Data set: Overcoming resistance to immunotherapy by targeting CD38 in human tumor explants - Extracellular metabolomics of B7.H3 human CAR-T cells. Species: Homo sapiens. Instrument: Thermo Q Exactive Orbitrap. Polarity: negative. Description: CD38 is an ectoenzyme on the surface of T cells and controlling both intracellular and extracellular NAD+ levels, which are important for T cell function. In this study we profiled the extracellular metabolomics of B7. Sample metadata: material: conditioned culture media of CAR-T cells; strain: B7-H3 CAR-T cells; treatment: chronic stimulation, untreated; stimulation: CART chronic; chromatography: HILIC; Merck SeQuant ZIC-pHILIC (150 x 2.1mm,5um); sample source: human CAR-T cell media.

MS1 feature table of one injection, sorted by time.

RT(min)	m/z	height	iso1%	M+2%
8.34	362.026	2.5e5	-	-
8.36	370.140	1.6e6	-	-
8.36	381.084	1.3e6	-	-
8.36	495.115	1.2e6	25	-
8.36	260.979	1.0e6	-	-
8.36	114.031	6.4e5	-	-
8.36	269.961	5.7e5	-	-
8.36	345.103	5.6e5	-	-
8.36	179.018	3.8e5	-	-
8.36	451.126	3.3e5	-	-
8.36	494.119	3.2e5	-	-
8.36	376.049	2.8e5	-	-
8.38	207.068	9.7e5	-	-
8.38	391.116	5.3e5	-	-
8.38	372.012	5.2e5	-	-
8.38	141.019	4.7e5	-	-
8.38	370.014	4.6e5	-	-
8.38	219.175	3.8e5	-	-
8.38	369.084	3.3e5	-	-
8.38	475.109	3.0e5	-	-
8.38	275.088	2.9e5	-	-
8.38	543.153	2.7e5	-	-
8.40	294.082	9.6e5	-	-
8.42	270.945	2.4e6	9	96
8.42	201.040	2.3e6	-	-
8.42	133.014	1.9e6	-	-
8.42	76.970	1.3e6	-	-
8.42	282.975	6.9e5	-	-
8.42	280.977	6.8e5	-	-
8.42	258.945	5.3e5	-	-
8.42	366.969	4.8e5	-	-
8.42	288.992	4.3e5	-	-
8.42	290.990	4.1e5	-	-
8.42	364.971	4.1e5	-	-
8.42	178.844	3.6e5	-	-
8.42	214.995	3.4e5	-	-
8.42	373.069	3.3e5	-	-
8.42	254.881	3.2e5	-	-
8.42	252.883	2.8e5	-	-
8.44	212.056	2.5e6	12	-
8.44	354.108	2.3e6	-	-
8.44	284.048	1.3e6	-	-
8.44	227.114	1.0e6	-	-
8.44	163.061	7.9e5	-	-
8.44	142.917	7.3e5	-	-
8.44	96.977	7.2e5	-	-
8.44	140.919	7.2e5	-	-
8.44	144.030	6.0e5	-	-
8.44	189.004	5.0e5	-	-
8.44	239.030	4.7e5	-	-
8.44	365.083	4.2e5	-	-
8.44	345.074	4.0e5	-	-
8.44	224.940	3.6e5	-	-
8.44	180.842	3.6e5	-	-
8.44	122.072	3.3e5	-	-
8.44	268.929	3.3e5	-	-
8.44	224.762	3.2e5	-	-
8.44	270.927	3.2e5	-	-
8.44	246.946	3.0e5	-	-
8.44	226.938	3.0e5	-	-
8.44	247.994	2.9e5	-	-
8.44	232.924	2.6e5	-	-
8.44	304.679	2.5e5	-	-
8.46	331.053	9.6e5	-	-
8.46	309.051	9.4e5	-	-
8.46	178.815	4.6e5	-	-
8.46	224.980	3.4e5	-	-
8.46	185.056	3.3e5	-	-
8.46	351.037	3.0e5	-	-
8.46	248.944	2.8e5	-	-
8.46	343.051	2.5e5	-	-
8.48	195.810	1.9e6	-	-
8.48	172.072	5.5e5	-	-
8.48	333.068	5.1e5	-	-
8.48	305.032	4.9e5	-	-
8.48	176.817	4.9e5	-	-
8.48	135.894	4.8e5	-	-
8.48	208.985	3.1e5	-	-
8.48	257.125	2.5e5	-	-
8.50	197.807	2.5e6	-	-
8.50	199.804	1.4e6	-	-
8.50	245.125	6.0e5	-	-
8.50	222.764	5.2e5	-	-
8.50	331.088	4.8e5	-	-
8.50	164.836	4.3e5	-	-
8.50	317.108	3.7e5	-	-
8.50	194.985	3.6e5	-	-
8.50	180.812	2.5e5	-	-
8.51	216.953	1.5e6	-	-
8.51	214.955	1.3e6	-	-
8.51	136.891	1.1e6	-	-
8.51	238.006	8.4e5	-	-
8.51	334.991	5.1e5	-	-
8.51	222.998	4.9e5	-	-
8.51	244.948	4.6e5	-	-
8.53	269.013	2.1e6	-	-
8.53	266.998	1.2e6	-	-
8.53	192.988	1.1e6	-	-
8.53	321.044	9.5e5	-	-
8.53	351.055	9.4e5	-	-
8.53	277.037	8.7e5	-	-
8.53	242.950	6.1e5	-	-
8.53	244.966	5.0e5	-	-
8.53	194.996	3.3e5	-	-
8.55	271.066	2.6e6	-	-
8.55	341.018	2.2e6	-	-
8.55	349.038	1.9e6	-	-
8.55	160.842	1.7e6	-	-
8.55	313.022	1.3e6	-	-
8.55	163.031	1.1e6	-	-
8.55	343.033	6.2e5	-	-
8.55	301.077	6.0e5	-	-
8.55	266.930	4.1e5	-	-
8.55	249.042	3.4e5	-	-
8.57	117.019	1.3e6	-	-
8.57	203.036	1.3e6	-	-
8.57	233.047	1.2e6	-	-
8.57	161.026	9.4e5	-	-
8.57	247.026	5.7e5	-	-
8.57	317.031	5.1e5	-	-
8.57	101.004	4.5e5	-	-
8.59	262.061	2.4e6	-	-
8.59	293.068	1.8e6	-	-
8.59	386.089	1.3e6	-	-
8.59	135.022	1.1e6	-	-
8.59	220.983	1.1e6	-	-
8.59	185.009	9.3e5	-	-
8.59	369.013	7.4e5	-	-
8.59	135.071	5.6e5	-	-
8.59	222.980	5.4e5	-	-
8.59	325.058	5.4e5	-	-
8.59	247.062	4.7e5	-	-
8.59	76.763	4.1e5	-	-
8.59	199.024	3.5e5	-	-
8.59	165.097	3.5e5	-	-
8.59	266.001	3.2e5	-	-
8.61	315.092	2.1e6	-	-
8.61	290.056	1.1e6	-	-
8.61	447.061	1.0e6	-	-
8.61	449.074	9.4e5	-	-
8.61	202.035	9.3e5	-	-
8.61	414.084	9.2e5	-	-
8.61	531.136	8.7e5	-	-
8.61	477.068	7.9e5	-	-
8.61	419.066	7.6e5	-	-
8.61	246.056	5.4e5	-	-
8.61	391.069	4.2e5	-	-
8.61	220.048	3.6e5	-	-
8.63	343.088	2.4e6	-	-
8.63	189.040	2.0e6	-	-
8.63	259.045	1.4e6	-	-
8.63	369.120	1.3e6	-	-
8.63	363.037	1.1e6	-	-
8.63	495.096	9.2e5	-	-
8.63	467.101	7.8e5	-	-
8.63	189.021	5.3e5	-	-
8.63	188.056	4.9e5	-	-
8.63	361.057	4.7e5	-	-
8.63	541.137	4.6e5	-	-
8.63	198.040	3.8e5	-	-
8.63	294.082	3.8e5	-	-
8.63	136.877	3.5e5	-	-
8.63	427.051	3.4e5	-	-
8.65	262.056	1.6e6	-	-
8.65	275.053	1.6e6	-	-
8.65	245.043	1.5e6	-	-
8.65	539.122	1.2e6	-	-
8.65	213.051	9.6e5	-	-
8.65	447.030	8.9e5	-	-
8.65	307.083	6.6e5	-	-
8.65	291.065	6.4e5	-	-
8.65	233.077	6.4e5	-	-
8.65	243.050	5.9e5	-	-
8.65	511.127	5.7e5	-	-
8.65	185.056	4.8e5	-	-
8.65	362.040	4.3e5	-	-
8.65	506.058	3.8e5	-	-
8.65	183.029	2.7e5	-	-
8.67	245.077	2.4e6	-	-
8.67	279.071	1.2e6	-	-
8.67	471.078	1.2e6	-	-
8.67	200.019	8.3e5	-	-
8.67	507.054	7.7e5	-	-
8.67	156.030	6.6e5	-	-
8.67	203.103	6.1e5	-	-
8.67	110.899	6.0e5	-	-
8.67	449.028	5.7e5	-	-
8.67	138.875	4.6e5	-	-
8.67	230.066	4.4e5	-	-
8.67	263.040	4.2e5	-	-
8.67	248.053	4.1e5	-	-
8.67	102.027	3.3e5	-	-
8.67	257.030	3.1e5	-	-
8.69	318.009	2.0e6	-	-
8.69	282.033	1.2e6	-	-
8.69	309.045	9.7e5	-	-
8.69	138.019	6.8e5	-	-
8.69	216.050	6.4e5	-	-
8.69	405.078	4.8e5	-	-
8.71	403.081	1.7e6	-	-
8.71	361.006	1.1e6	-	-
8.71	317.062	7.5e5	-	-
8.71	248.077	7.4e5	-	-
8.71	328.060	7.1e5	-	-
8.71	199.048	6.8e5	-	-
8.71	227.067	6.4e5	-	-
8.71	292.103	6.1e5	-	-
8.71	275.088	5.6e5	-	-
8.71	302.051	3.9e5	-	-
8.71	97.973	3.3e5	-	-
8.72	94.925	2.5e6	-	-
8.72	326.064	2.1e6	-	-
8.72	261.072	2.0e6	-	-
8.72	285.025	1.1e6	-	-
8.72	320.062	1.0e6	-	-
8.72	217.083	9.0e5	-	-
8.72	128.892	7.8e5	-	-
8.72	216.044	5.9e5	-	-
8.72	124.040	5.2e5	-	-
8.72	277.050	4.4e5	-	-
8.74	189.051	2.7e6	-	-
8.74	234.061	9.7e5	-	-
8.74	215.066	9.2e5	-	-
8.74	198.982	7.5e5	-	-
8.74	130.889	7.0e5	-	-
8.74	132.886	3.7e5	-	-
8.76	145.018	2.5e6	-	-
8.76	332.067	1.1e6	-	-
8.76	228.064	8.2e5	-	-
8.78	182.987	2.5e6	-	-
8.78	291.035	1.2e6	-	-
8.78	222.991	9.1e5	-	-
8.78	273.072	6.5e5	-	-
8.78	286.911	5.5e5	-	-
8.80	196.985	2.3e6	-	-
8.80	112.999	1.6e6	-	-
8.80	214.946	1.3e6	-	-
8.80	214.012	8.2e5	-	-
8.80	164.839	5.8e5	-	-
8.80	108.902	5.6e5	-	-
8.80	334.067	5.3e5	-	-
8.80	162.842	4.8e5	-	-
8.82	208.934	1.5e6	-	-
8.82	160.025	1.4e6	-	-
8.82	116.035	1.4e6	-	-
8.82	280.049	7.2e5	-	-
8.82	126.998	6.0e5	-	-
8.82	178.975	5.4e5	-	-
8.84	174.045	2.0e6	-	-
8.84	129.055	1.6e6	-	-
8.84	128.030	1.6e6	-	-
8.84	215.012	1.5e6	-	-
8.84	155.011	9.1e5	-	-
8.84	102.019	8.6e5	-	-
8.84	158.046	8.4e5	-	-
8.84	144.968	7.3e5	-	-
8.84	128.041	6.9e5	-	-
8.84	217.114	6.9e5	-	-
8.84	132.867	6.0e5	-	-
8.84	182.045	5.3e5	-	-
8.84	208.061	5.0e5	-	-
8.84	127.997	4.8e5	-	-
8.84	128.073	3.8e5	-	-
8.86	158.082	2.5e6	-	-
8.86	217.040	2.5e6	-	-
8.86	199.019	2.0e6	-	-
8.86	215.117	1.8e6	-	-
8.86	187.024	1.8e6	-	-
8.86	214.049	1.7e6	-	-
8.86	215.067	1.7e6	-	-
8.86	275.040	1.6e6	-	-
8.86	166.009	1.3e6	-	-
8.86	178.051	1.3e6	-	-
8.86	145.006	9.9e5	-	-
8.86	129.032	9.8e5	-	-
8.86	144.066	9.4e5	-	-
8.86	114.019	9.2e5	-	-
8.86	857.351	7.1e5	76	-
8.86	226.012	6.0e5	-	-
8.86	144.030	5.8e5	-	-
8.86	91.740	4.2e5	-	-
8.86	112.988	4.1e5	-	-
8.88	123.061	1.5e6	-	-
8.88	391.032	1.4e6	-	-
8.88	142.051	1.4e6	-	-
8.88	212.020	1.3e6	-	-
8.88	237.061	1.1e6	-	-
8.88	241.029	1.1e6	-	-
8.88	70.946	9.5e5	-	-
8.88	216.943	7.4e5	-	-
8.88	245.958	6.2e5	-	-
8.88	74.940	4.8e5	-	-
8.90	192.066	2.5e6	-	-
8.90	305.051	1.8e6	-	-
8.90	72.943	1.8e6	-	-
8.90	151.026	1.5e6	-	-
8.90	534.217	1.4e6	-	-
8.90	125.001	1.2e6	-	-
8.90	237.124	9.7e5	-	-
8.90	166.038	8.9e5	-	-
8.90	233.043	8.8e5	-	-
8.90	112.015	8.5e5	-	-
8.90	170.045	7.9e5	-	-
8.90	154.998	7.8e5	-	-
8.90	218.103	7.5e5	-	-
8.90	153.030	7.4e5	-	-
8.90	291.083	7.3e5	-	-
8.90	213.016	5.4e5	-	-
8.92	217.020	2.7e6	-	-
8.92	242.051	2.2e6	-	-
8.92	201.051	2.1e6	-	-
8.92	801.834	1.9e6	85	-
8.92	291.071	1.7e6	-	-
8.92	155.059	1.2e6	-	-
8.92	183.006	1.1e6	-	-
8.92	111.008	9.9e5	-	-
8.92	74.024	9.7e5	-	-
8.92	84.951	9.5e5	-	-
8.92	110.072	8.0e5	-	-
8.92	190.039	8.0e5	-	-
8.92	208.985	6.6e5	-	-
8.92	245.043	5.8e5	-	-
8.92	168.036	5.4e5	-	-
8.92	132.030	3.6e5	-	-
8.93	176.056	2.3e6	-	-
8.93	228.993	2.2e6	-	-
8.93	439.148	2.0e6	-	-
8.93	391.087	1.6e6	-	-
8.93	168.024	1.5e6	-	-
8.93	334.125	1.1e6	-	-
8.93	146.045	9.8e5	-	-
8.93	351.121	9.5e5	-	-
8.93	381.073	7.9e5	-	-
8.93	139.051	7.3e5	-	-
8.93	271.069	6.8e5	-	-
8.93	170.093	5.2e5	-	-
8.95	279.072	7.2e5	-	-
8.95	329.152	4.5e5	-	-
8.95	152.035	3.7e5	-	-
8.97	316.026	1.2e6	-	-
8.97	194.049	1.1e6	-	-
8.97	215.055	1.0e6	-	-
8.97	172.061	1.0e6	-	-
8.97	162.077	8.6e5	-	-
8.97	179.019	7.2e5	-	-
8.97	343.041	6.7e5	-	-
8.97	292.084	6.7e5	-	-
8.97	554.158	5.4e5	-	-
8.97	482.131	4.7e5	-	-
8.99	82.954	2.5e6	-	-
8.99	263.096	1.2e6	-	-
8.99	337.105	1.0e6	-	-
8.99	320.006	5.0e5	-	-
9.01	269.013	2.3e6	-	-
9.01	309.063	2.1e6	-	-
9.01	336.062	1.5e6	-	-
9.01	335.042	1.2e6	-	-
9.01	364.056	1.2e6	-	-
9.01	159.029	1.1e6	-	-
9.01	229.082	7.3e5	-	-
9.01	88.274	4.1e5	-	-
9.03	222.998	1.9e6	-	-
9.03	331.088	1.6e6	-	-
9.03	84.009	1.6e6	-	-
9.03	195.810	1.4e6	-	-
9.03	268.017	8.2e5	-	-
9.03	373.044	7.6e5	-	-
9.03	180.066	5.7e5	-	-
9.03	298.114	5.5e5	-	-
9.03	84.770	3.2e5	-	-
9.05	527.122	2.0e6	-	-
9.05	449.077	1.8e6	-	-
9.05	345.104	1.8e6	-	-
9.05	197.807	1.7e6	-	-
9.05	199.804	1.0e6	-	-
9.05	92.047	8.7e5	-	-
9.05	135.045	8.7e5	-	-
9.05	387.059	8.5e5	-	-
9.05	368.088	7.4e5	-	-
9.05	371.099	6.2e5	-	-
9.05	310.124	4.7e5	-	-
9.07	311.037	2.1e6	-	-
9.07	532.155	1.9e6	-	-
9.07	112.051	1.4e6	-	-
9.07	268.103	1.4e6	-	-
9.07	526.125	9.7e5	-	-
9.07	148.043	7.7e5	-	-
9.07	194.045	6.7e5	-	-
9.07	122.061	6.1e5	-	-
9.07	211.082	4.5e5	-	-
9.07	267.071	4.5e5	-	-
9.09	310.114	2.6e6	-	-
9.09	164.071	1.6e6	-	-
9.09	227.115	1.1e6	-	-
9.09	381.084	7.3e5	-	-
9.09	277.032	5.8e5	-	-
9.09	187.022	5.3e5	-	-
9.09	166.050	5.1e5	-	-
9.09	492.103	4.9e5	-	-
9.09	150.056	3.1e5	-	-
